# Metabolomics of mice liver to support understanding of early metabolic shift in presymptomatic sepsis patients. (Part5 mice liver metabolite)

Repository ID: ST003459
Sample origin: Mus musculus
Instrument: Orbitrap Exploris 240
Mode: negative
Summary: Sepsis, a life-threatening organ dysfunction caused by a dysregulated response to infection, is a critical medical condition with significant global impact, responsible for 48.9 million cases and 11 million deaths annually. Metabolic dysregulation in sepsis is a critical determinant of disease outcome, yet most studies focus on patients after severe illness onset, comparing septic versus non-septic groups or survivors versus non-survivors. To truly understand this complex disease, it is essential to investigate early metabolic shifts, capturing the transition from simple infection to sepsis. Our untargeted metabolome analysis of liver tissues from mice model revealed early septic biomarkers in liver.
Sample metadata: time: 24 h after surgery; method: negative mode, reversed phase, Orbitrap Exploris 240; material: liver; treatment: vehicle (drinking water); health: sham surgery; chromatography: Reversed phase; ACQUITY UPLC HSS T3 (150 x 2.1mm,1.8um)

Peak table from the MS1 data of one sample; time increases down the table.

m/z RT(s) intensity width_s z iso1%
298.906 157 2.4e5 4 1 10
244.963 157 1.2e5 4 - -
234.934 157 1.1e5 4 - -
275.907 157 8.6e4 4 - -
220.936 157 8.5e4 4 - -
102.933 157 7.8e4 7 - -
385.891 157 7.4e4 4 - -
210.958 157 5.8e4 4 - -
330.916 157 5.8e4 4 - -
256.963 157 4.6e4 4 - -
340.945 157 4.4e4 4 - -
270.962 157 4.3e4 4 - -
345.966 158 3.0e5 4 - -
309.990 158 2.4e5 4 1 11
217.931 158 1.7e5 4 - -
227.960 158 1.4e5 5 - -
292.871 158 1.3e5 4 - -
262.015 158 1.2e5 4 - -
256.894 158 1.2e5 4 - -
208.910 158 1.1e5 4 - -
381.943 158 1.1e5 3 - -
290.010 158 9.9e4 4 - -
347.963 158 9.3e4 4 - -
312.911 158 8.8e4 4 - -
255.822 158 8.2e4 40 - -
250.905 158 8.2e4 4 - -
244.004 158 7.0e4 4 - -
322.940 158 6.5e4 4 - -
260.934 158 6.4e4 4 - -
210.907 158 6.2e4 4 - -
348.888 158 6.0e4 4 - -
383.940 158 5.5e4 3 - -
219.928 158 4.7e4 4 - -
311.883 158 4.7e4 4 - -
136.863 159 1.5e5 11 - -
221.842 159 1.2e5 111 - -
253.908 159 8.9e4 4 - -
257.819 159 8.3e4 41 - -
373.890 159 5.7e4 6 - -
255.906 159 5.7e4 3 - -
350.885 159 4.2e4 4 - -
155.874 159 2.3e5 27 - -
219.845 159 1.8e5 111 - -
267.146 159 4.2e4 5 - -
183.848 159 4.2e4 13 - -
102.949 160 2.7e5 4 - -
304.145 160 4.6e4 5 - -
228.846 162 7.0e4 91 - -
123.902 166 1.6e5 16 - -
238.875 166 1.5e5 82 - -
213.873 166 1.1e5 82 1 8
293.885 166 1.1e5 11 - -
148.879 166 9.6e4 118 - -
165.844 166 6.7e4 37 - -
240.872 166 5.1e4 81 - -
163.847 167 2.0e5 37 - -
267.146 167 1.0e5 4 1 14
192.929 167 4.6e4 109 - -
102.934 168 7.9e4 19 - -
291.920 171 9.2e4 4 - -
310.932 171 7.3e4 4 - -
285.931 171 7.0e4 4 - -
365.942 172 7.5e4 4 - -
325.900 172 5.7e4 4 - -
323.903 172 4.8e4 5 - -
295.960 172 4.5e4 4 - -
102.949 173 3.0e5 14 1 3
123.902 175 1.7e5 21 - -
161.850 176 2.0e5 55 - -
187.874 176 2.0e5 95 - -
129.867 176 1.6e5 107 - -
85.947 176 1.1e5 4 - -
123.878 176 1.0e5 82 - -
210.879 176 6.7e4 51 - -
155.910 176 6.4e4 70 - -
145.881 176 6.2e4 72 - -
122.894 176 5.5e4 83 - -
285.853 176 5.0e4 23 - -
230.843 176 4.9e4 52 - -
134.895 176 4.4e4 3 - -
219.863 177 2.0e5 96 - -
173.926 177 1.5e5 4 - -
144.923 177 1.5e5 4 - -
119.908 177 9.8e4 3 - -
283.856 177 7.0e4 52 - -
141.912 177 6.4e4 104 - -
130.936 177 5.3e4 3 - -
101.934 177 5.1e4 3 - -
115.921 177 4.4e4 5 - -
263.071 178 1.2e5 5 - -
134.988 178 8.2e4 122 - -
145.941 178 4.8e4 23 - -
102.949 179 3.0e5 5 - -
463.793 179 5.5e4 82 - -
265.890 180 1.0e5 59 - -
220.909 180 7.3e4 79 - -
136.902 180 4.2e4 67 - -
102.933 182 7.4e4 4 - -
119.907 183 7.8e4 3 - -
102.949 185 3.1e5 7 - -
332.031 185 1.1e5 5 - -
322.003 185 8.9e4 5 1 13
311.974 185 7.8e4 5 - -
313.971 185 5.6e4 5 - -
205.936 186 5.1e4 91 - -
133.907 186 1.1e5 64 - -
295.882 186 4.6e4 56 - -
317.937 189 7.4e4 4 - -
319.934 189 4.2e4 4 - -
155.874 190 2.0e5 72 - -
248.904 192 9.8e4 90 - -
119.908 192 8.3e4 3 - -
102.949 195 3.1e5 7 - -
157.872 195 1.4e5 44 - -
453.786 195 6.6e4 82 - -
263.866 195 4.2e4 106 - -
123.902 196 1.6e5 11 - -
223.902 196 1.4e5 91 - -
189.871 196 1.3e5 107 - -
143.884 197 8.5e4 100 - -
226.901 197 7.3e4 70 - -
102.949 198 3.1e5 4 - -
307.856 198 1.5e5 120 - -
465.787 198 1.2e5 91 - -
498.785 198 5.2e4 71 - -
102.934 199 8.0e4 20 - -
148.919 199 5.1e4 178 - -
276.102 201 7.5e4 5 - -
116.928 201 2.6e5 13 - -
163.941 201 2.4e5 120 - -
199.899 201 2.0e5 91 - -
352.854 201 7.9e4 71 - -
125.899 201 6.3e4 131 - -
249.091 202 1.6e5 6 1 12
173.987 203 3.2e5 5 1 4
171.879 205 4.9e4 96 - -
439.096 206 5.8e4 6 - -
242.887 207 7.7e4 59 - -
102.933 207 7.0e4 5 - -
157.863 207 6.4e4 55 - -
231.871 208 6.7e4 120 - -
244.130 210 1.6e5 5 1 9
512.794 210 4.2e4 91 - -
102.949 211 3.2e5 25 1 3
173.093 213 3.4e5 5 1 7
203.104 213 7.1e4 5 - -
511.793 213 1.5e5 90 - -
318.016 213 4.5e4 5 - -
466.792 213 4.2e4 91 - -
123.902 215 1.7e5 10 - -
91.912 215 8.6e4 120 - -
102.934 215 7.8e4 8 - -
136.902 216 4.8e4 54 - -
188.056 217 5.7e4 5 - -
309.856 219 4.9e4 81 - -
500.785 219 4.4e4 69 - -
123.902 219 1.6e5 8 - -
496.790 219 5.2e4 109 - -
85.946 222 1.1e5 3 - -
119.908 222 8.7e4 3 - -
115.921 222 4.9e4 5 - -
101.934 222 4.8e4 5 - -
554.124 223 2.6e5 6 1 26
494.790 224 7.2e4 90 - -
244.130 226 3.1e5 5 1 11
102.949 226 3.0e5 4 - -
167.021 227 2.8e5 5 1 6
275.919 228 1.1e5 68 - -
165.005 228 8.5e4 4 - -
102.934 228 7.6e4 104 - -
123.902 228 1.9e5 8 - -
134.865 230 3.4e5 10 - -
126.881 230 1.3e5 5 - -
276.018 230 1.3e5 4 - -
342.997 230 1.2e5 4 - -
264.981 230 1.2e5 4 - -
360.099 230 1.0e5 3 - -
128.878 230 8.3e4 4 - -
596.882 230 7.5e4 4 1 26
433.948 230 6.9e4 4 1 30
231.020 230 6.4e4 3 - -
389.003 230 6.2e4 4 - -
254.952 230 5.5e4 4 - -
183.848 230 5.3e4 4 - -
339.838 230 4.6e4 5 - -
332.968 230 4.5e4 4 - -
265.989 230 4.2e4 4 - -
248.887 231 4.6e4 4 - -
421.948 231 4.2e4 4 - -
116.928 234 2.8e5 30 - -
153.913 234 1.6e5 91 - -
179.936 234 1.6e5 122 - -
210.879 234 5.3e4 10 - -
123.902 238 1.7e5 15 - -
169.907 238 6.8e4 82 - -
136.863 240 1.1e5 33 - -
102.949 241 3.3e5 15 - -
275.044 241 2.6e5 4 - -
426.230 241 2.4e5 4 - -
286.081 241 2.4e5 5 1 8
353.060 241 1.9e5 5 1 14
331.078 241 1.6e5 4 1 14
241.083 241 1.3e5 4 - -
444.011 241 1.3e5 4 1 19
494.218 241 1.3e5 4 1 19
399.065 241 1.2e5 5 - -
276.052 241 1.1e5 4 - -
294.088 241 6.9e4 4 - -
343.031 241 6.6e4 5 - -
277.041 241 6.5e4 5 - -
448.212 241 5.7e4 4 - -
432.011 241 5.6e4 5 - -
231.054 241 5.5e4 4 - -
267.012 241 5.4e4 5 - -
336.235 241 5.2e4 4 - -
403.008 241 5.0e4 5 - -
210.884 241 4.3e4 19 - -
302.063 241 4.2e4 5 - -
98.907 241 4.2e4 12 - -
187.109 242 1.4e5 6 - -
284.066 242 1.3e5 4 - -
606.945 242 1.1e5 5 1 36
379.218 242 9.6e4 3 - -
265.015 242 8.1e4 4 - -
425.224 242 6.8e4 3 - -
283.077 242 5.9e4 5 - -
298.050 242 5.8e4 5 - -
255.822 245 5.0e4 6 - -
265.890 245 8.5e4 7 - -
252.916 245 8.5e4 8 - -
119.908 245 4.7e4 4 - -
656.715 247 1.3e5 5 - -
233.931 248 1.6e5 146 - -
303.913 248 1.1e5 8 - -
117.936 248 5.0e4 83 - -
162.893 248 7.6e4 80 1 13
101.941 249 1.9e5 99 - -
158.908 249 1.0e5 8 - -
146.931 249 5.3e4 52 - -
160.893 249 4.8e4 59 - -
203.889 249 4.8e4 9 - -
342.997 250 3.0e5 7 - -
143.935 250 1.6e5 87 - -
389.003 250 1.5e5 7 - -
332.969 250 8.9e4 6 - -
213.918 250 7.5e4 8 - -
292.000 250 6.2e4 6 - -
290.929 250 4.6e4 6 - -
433.949 251 3.1e5 6 1 22
350.070 251 2.7e5 4 1 18
321.015 251 2.5e5 6 1 16
220.991 251 2.4e5 4 - -
596.882 251 1.4e5 7 1 31
254.952 251 1.2e5 6 - -
166.051 251 9.3e4 9 - -
306.081 251 8.5e4 4 - -
222.988 251 6.9e4 4 - -
299.007 251 5.6e4 6 - -
292.926 251 4.7e4 6 - -
523.032 251 4.6e4 4 - -
431.954 251 4.4e4 5 - -
106.944 251 4.2e4 8 - -
445.188 251 2.8e5 3 1 20
428.087 251 2.7e5 4 1 19
284.026 251 2.3e5 4 1 10
358.104 251 2.3e5 4 1 12
273.015 251 1.2e5 6 - -
559.181 251 1.1e5 3 - -
404.109 251 9.7e4 4 1 19
681.971 251 9.6e4 4 1 39
103.920 251 9.2e4 7 - -
377.089 251 8.2e4 4 - -
392.945 251 8.1e4 6 - -
852.299 251 7.8e4 3 - -
377.151 251 7.3e4 4 - -
373.076 251 6.6e4 4 - -
464.064 251 6.5e4 4 - -
363.107 251 6.0e4 4 - -
87.925 251 6.0e4 9 - -
229.025 251 5.8e4 4 - -
319.036 251 5.7e4 4 - -
608.122 251 5.5e4 3 - -
576.283 251 5.4e4 3 - -
274.023 251 5.2e4 3 - -
370.162 251 5.2e4 5 - -
317.021 251 4.9e4 5 - -
130.087 251 4.6e4 4 - -
314.114 251 4.6e4 3 - -
519.038 251 4.6e4 3 - -
396.076 251 4.5e4 4 - -
507.037 251 4.5e4 3 - -
248.023 251 4.4e4 4 - -
219.983 251 4.4e4 5 - -
246.057 251 4.4e4 5 - -
219.081 252 1.5e5 4 - -
266.978 252 1.2e5 6 - -
403.087 252 1.1e5 3 - -
287.987 252 1.0e5 6 - -
255.960 252 8.9e4 4 - -
421.948 252 8.6e4 6 - -
288.995 252 7.0e4 3 - -
387.943 252 6.5e4 5 - -
256.948 252 6.2e4 6 - -
232.029 252 6.1e4 4 - -
89.941 252 6.0e4 4 - -
344.005 252 5.9e4 3 - -
333.976 252 5.8e4 5 - -
257.957 252 5.7e4 4 - -
293.008 252 4.4e4 3 - -
102.949 253 3.3e5 13 - -
317.998 253 1.1e5 3 - -
307.969 253 1.0e5 4 - -
538.876 253 4.4e4 6 - -
235.076 253 4.3e4 5 - -
136.910 253 1.7e5 10 - -
126.881 253 1.7e5 8 - -
170.871 253 1.5e5 9 - -
138.907 253 6.2e4 10 - -
343.946 253 5.9e4 5 - -
197.890 253 5.2e4 17 - -
92.920 253 4.8e4 8 - -
153.900 253 4.8e4 10 - -
159.894 253 4.3e4 98 - -
344.866 254 4.6e4 106 - -
352.013 255 9.2e4 5 - -
371.992 255 8.8e4 3 - -
343.981 255 5.7e4 3 - -
656.716 255 5.3e4 3 - -
283.103 255 1.1e5 3 1 11
362.042 255 1.1e5 3 - -
361.963 255 1.0e5 3 - -
363.960 255 8.4e4 3 - -
341.984 255 7.3e4 4 - -
336.015 255 5.3e4 3 - -
382.020 255 4.2e4 3 - -
239.903 256 1.6e5 18 - -
257.914 256 7.9e4 13 - -
207.976 256 4.2e4 36 - -
274.974 257 1.3e5 3 - -
130.051 257 9.9e4 3 - -
264.945 257 8.4e4 3 - -
234.956 257 7.7e4 3 - -
380.886 257 6.3e4 4 - -
279.954 257 6.1e4 3 - -
88.040 257 4.2e4 3 - -
378.098 257 1.0e5 3 - -
325.959 257 4.4e4 3 - -
117.019 258 2.7e5 3 - -
229.874 258 2.0e5 11 - -
251.913 258 8.5e4 3 - -
234.928 258 8.3e4 6 - -
241.884 258 8.0e4 3 - -
261.942 258 7.4e4 3 - -
243.881 258 5.3e4 3 - -
73.029 258 4.9e4 3 - -
126.881 259 2.1e5 10 - -
238.858 259 6.6e4 6 - -
153.900 259 6.0e4 6 - -
189.858 259 5.4e4 6 - -
149.887 259 4.7e4 6 - -
240.855 259 4.5e4 6 - -
221.842 260 1.2e5 10 - -
133.907 260 8.6e4 6 - -
231.871 260 6.8e4 11 - -
257.819 260 6.5e4 8 - -
453.786 260 5.5e4 6 - -
163.847 261 1.7e5 4 - -
161.850 261 1.6e5 4 - -
209.834 261 1.5e5 5 - -
219.863 261 1.4e5 6 - -
238.875 261 1.4e5 5 - -
199.899 261 1.2e5 12 - -
293.885 261 1.1e5 9 - -
187.873 261 1.1e5 6 - -
248.904 261 9.9e4 11 - -
303.913 261 9.6e4 11 - -
197.808 261 8.2e4 5 - -
189.870 261 8.1e4 6 - -
123.878 261 8.0e4 6 - -
275.919 261 7.0e4 11 - -
283.856 261 7.0e4 5 - -
252.916 261 6.8e4 11 - -
211.918 261 6.7e4 8 - -
255.822 261 6.7e4 8 - -
213.873 261 6.5e4 13 - -
228.846 261 6.4e4 6 - -
195.811 261 6.1e4 5 - -
143.884 261 5.0e4 6 - -
165.844 261 4.9e4 5 - -
230.843 261 4.7e4 6 - -
253.965 261 4.3e4 10 - -
265.851 261 4.2e4 11 - -
157.863 261 4.2e4 4 - -
219.845 262 1.9e5 11 - -
265.890 262 6.2e4 9 - -
656.715 262 5.9e4 6 1 25
242.887 262 4.5e4 5 - -
137.036 262 4.3e4 4 - -
496.790 262 4.3e4 7 - -
348.859 263 2.0e5 148 - -
